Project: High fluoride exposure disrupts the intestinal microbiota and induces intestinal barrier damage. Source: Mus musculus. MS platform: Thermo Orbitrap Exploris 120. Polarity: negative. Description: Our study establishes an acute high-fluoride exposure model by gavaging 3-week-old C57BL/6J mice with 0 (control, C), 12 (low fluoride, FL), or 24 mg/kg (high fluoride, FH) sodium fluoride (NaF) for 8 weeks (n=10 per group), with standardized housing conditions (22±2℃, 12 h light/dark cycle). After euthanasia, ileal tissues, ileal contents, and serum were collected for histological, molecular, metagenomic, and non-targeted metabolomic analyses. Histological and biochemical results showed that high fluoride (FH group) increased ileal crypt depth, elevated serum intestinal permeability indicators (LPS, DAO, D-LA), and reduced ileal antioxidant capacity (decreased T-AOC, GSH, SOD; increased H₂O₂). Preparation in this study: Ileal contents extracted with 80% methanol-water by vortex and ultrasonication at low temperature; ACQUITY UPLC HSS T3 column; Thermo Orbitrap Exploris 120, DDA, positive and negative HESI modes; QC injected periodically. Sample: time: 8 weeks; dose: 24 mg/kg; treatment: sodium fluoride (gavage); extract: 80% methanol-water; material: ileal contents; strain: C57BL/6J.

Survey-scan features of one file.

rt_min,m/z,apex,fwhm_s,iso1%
3.73,899.179,6.8e5,2,51
3.73,571.257,6.2e5,2,39
3.73,383.170,5.1e5,2,-
3.73,273.134,4.8e5,3,-
3.73,521.129,4.5e5,2,28
3.74,634.213,4.8e5,2,30
3.74,791.322,3.6e5,1,113
3.74,187.007,1.9e6,4,11
3.74,547.238,1.3e6,2,35
3.74,423.168,6.1e5,15,-
3.74,570.758,4.6e5,2,-
3.74,184.098,4.4e5,2,-
3.74,893.354,4.3e5,1,147
3.74,303.090,4.1e5,4,-
3.75,163.040,3.1e6,3,10
3.75,669.274,7.6e5,2,29
3.75,379.212,5.8e5,2,27
3.75,676.295,4.1e5,3,65
3.75,75.312,3.7e5,2,-
3.75,546.273,6.1e5,5,-
3.75,192.066,5.3e5,2,-
3.75,231.077,4.7e5,2,-
3.75,361.150,4.5e5,2,-
3.75,469.208,6.7e5,4,25
3.75,695.290,6.4e5,3,64
3.75,264.087,6.1e5,2,20
3.75,870.350,5.8e5,2,81
3.75,389.123,5.8e5,3,25
3.75,242.139,5.6e5,2,-
3.76,112.985,7.3e5,47,-
3.76,75.256,6.9e5,3,-
3.76,672.286,6.1e5,3,76
3.76,75.312,4.4e5,2,-
3.76,472.254,1.0e6,2,24
3.76,393.118,4.5e5,3,-
3.77,371.127,7.9e5,3,19
3.77,236.092,7.0e5,2,15
3.77,498.253,4.4e5,4,36
3.77,565.191,4.5e5,3,38
3.78,669.304,2.4e6,2,72
3.78,565.119,1.2e6,3,30
3.78,621.266,7.0e5,3,33
3.78,513.198,4.0e5,2,-
3.78,289.074,3.7e5,3,-
3.78,323.116,3.6e5,5,-
3.78,305.106,2.3e6,5,-
3.78,251.059,1.3e6,3,12
3.78,403.142,1.2e6,3,22
3.78,408.205,4.9e5,3,-
3.79,245.093,1.9e6,2,18
3.79,417.176,4.9e5,2,-
3.79,383.127,8.9e5,4,-
3.79,648.299,4.5e5,3,67
3.80,535.108,1.0e6,3,30
3.80,256.038,4.9e5,2,-
3.80,220.061,2.3e6,2,13
3.80,503.266,1.5e6,3,20
3.80,662.296,1.4e6,3,72
3.80,568.255,6.8e5,2,27
3.80,336.148,6.7e5,3,-
3.81,206.082,1.8e6,2,13
3.81,663.301,9.5e5,2,55
3.81,904.936,4.5e5,2,104
3.81,228.087,4.2e5,2,-
3.81,560.265,3.3e6,2,60
3.81,482.286,1.1e6,4,25
3.81,381.191,1.1e6,2,22
3.81,431.098,9.4e5,3,27
3.81,640.301,3.9e5,3,90
3.82,690.316,6.8e5,3,32
3.82,311.222,3.8e5,3,-
3.82,350.005,1.1e6,10,-
3.82,517.283,7.9e5,3,24
3.82,367.212,6.6e5,3,20
3.82,344.654,5.9e5,3,41
3.82,218.082,3.9e5,2,-
3.82,203.128,3.8e5,2,-
3.83,654.298,9.9e5,5,83
3.83,460.273,4.0e5,3,-
3.83,271.108,3.7e5,3,-
3.83,165.055,2.4e6,2,10
3.83,289.165,4.1e5,2,-
3.83,261.134,4.0e5,2,-
3.83,545.259,8.1e5,2,59
3.83,466.291,7.3e5,3,34
3.83,359.206,6.9e5,5,24
3.83,259.118,6.7e5,3,-
3.83,396.933,5.2e5,2,-
3.84,380.174,2.2e6,3,16
3.84,473.322,7.2e5,3,-
3.84,591.260,6.6e5,2,57
3.84,398.930,6.2e5,2,-
3.84,823.910,3.7e5,3,93
3.84,838.387,3.7e5,3,-
3.84,393.064,3.2e6,4,-
3.84,607.129,1.8e6,3,32
3.84,287.149,1.3e6,2,20
3.84,385.143,9.6e5,3,-
3.84,248.092,6.0e5,3,16
3.84,305.115,4.0e5,4,-
3.84,433.113,3.9e5,3,-
3.85,740.279,1.4e6,2,81
3.85,171.066,5.6e5,5,-
3.85,573.272,4.9e5,4,-
3.86,674.320,2.1e6,3,36
3.86,394.068,6.5e5,3,-
3.86,712.078,5.6e5,3,35
3.86,275.186,4.6e5,2,-
3.86,245.093,4.4e5,2,-
3.86,725.275,3.8e5,3,106
3.86,846.281,3.7e5,2,44
3.86,409.106,7.0e5,3,-
3.86,528.239,4.6e5,3,38
3.86,519.142,3.8e5,4,-
3.87,231.123,1.6e6,2,13
3.87,533.277,1.5e6,4,18
3.87,381.100,1.1e6,3,22
3.87,112.985,7.6e5,8,-
3.87,864.292,5.4e5,2,51
3.87,838.914,3.9e5,3,33
3.87,832.325,6.2e5,2,32
3.87,275.103,3.6e5,2,-
3.88,519.114,1.7e6,3,30
3.88,517.098,1.5e6,2,31
3.88,241.108,1.3e6,3,20
3.88,311.055,1.0e6,2,18
3.88,881.121,7.8e5,2,48
3.88,851.112,2.4e6,2,46
3.88,553.074,1.4e6,2,22
3.88,577.119,1.2e6,7,31
3.88,204.066,9.6e5,2,-
3.89,297.118,2.9e6,10,-
3.89,419.191,1.4e6,2,15
3.89,494.243,8.9e5,2,58
3.89,283.060,8.2e5,5,-
3.89,646.324,8.0e5,3,37
3.89,701.368,7.7e5,3,42
3.89,943.489,7.5e5,2,58
3.89,297.614,7.0e5,7,-
3.89,580.093,5.5e5,2,126
3.89,399.167,5.0e5,2,-
3.89,832.826,4.2e5,3,-
3.89,373.186,1.9e6,2,22
3.89,345.228,1.1e6,3,27
3.89,527.250,4.4e5,10,-
3.90,484.273,3.7e5,3,-
3.90,73.372,8.9e5,1,-
3.90,515.268,5.8e5,2,-
3.90,525.302,4.7e5,17,-
3.90,351.017,4.6e5,4,-
3.90,897.394,3.7e5,2,56
3.90,609.386,2.6e6,2,35
3.90,383.207,5.1e5,13,-
3.90,721.309,4.3e5,3,83
3.91,469.265,2.6e6,2,21
3.91,698.306,2.1e6,3,65
3.91,670.312,1.2e6,2,74
3.91,599.357,1.0e6,2,36
3.91,239.128,8.2e5,2,-
3.91,494.288,7.1e5,6,29
3.91,361.222,6.9e5,4,25
3.91,347.207,4.5e5,3,-
3.91,452.242,4.3e5,3,28
3.91,647.308,6.7e5,2,64
3.92,291.090,1.7e6,4,15
3.92,699.310,6.6e5,2,-
3.92,466.291,8.3e5,3,27
3.92,340.212,4.0e5,2,-
3.93,569.336,6.3e5,2,-
3.93,645.288,4.6e5,6,-
3.93,481.220,1.6e6,5,-
3.93,365.034,7.6e5,4,-
3.93,743.347,6.7e5,2,33
3.93,571.252,6.6e5,5,-
3.94,75.009,1.9e6,122,-
3.94,245.139,9.1e5,2,-
3.94,329.104,7.6e5,3,-
3.94,658.326,7.0e5,4,45
3.94,381.227,5.5e5,2,-
3.94,713.312,4.9e5,2,81
3.94,531.261,4.8e5,3,-
3.94,189.858,4.4e5,6,-
3.94,595.167,4.3e5,1,-
3.94,160.842,2.0e6,22,-
3.94,187.861,7.3e5,6,-
3.94,164.836,7.1e5,6,-
3.94,368.116,5.5e5,2,-
3.94,423.274,4.4e5,1,-
3.94,201.802,3.6e5,4,-
3.95,467.212,3.2e6,2,24
3.95,162.839,2.1e6,16,-
3.95,469.281,1.4e6,2,25
3.95,544.294,1.2e6,4,-
3.95,333.639,7.8e5,8,31
3.95,304.614,9.9e5,14,-
3.95,281.139,9.4e5,3,-
3.95,936.497,4.2e5,2,-
3.96,508.236,8.0e5,5,-
3.96,607.372,5.5e5,2,-
3.96,482.223,4.6e5,4,-
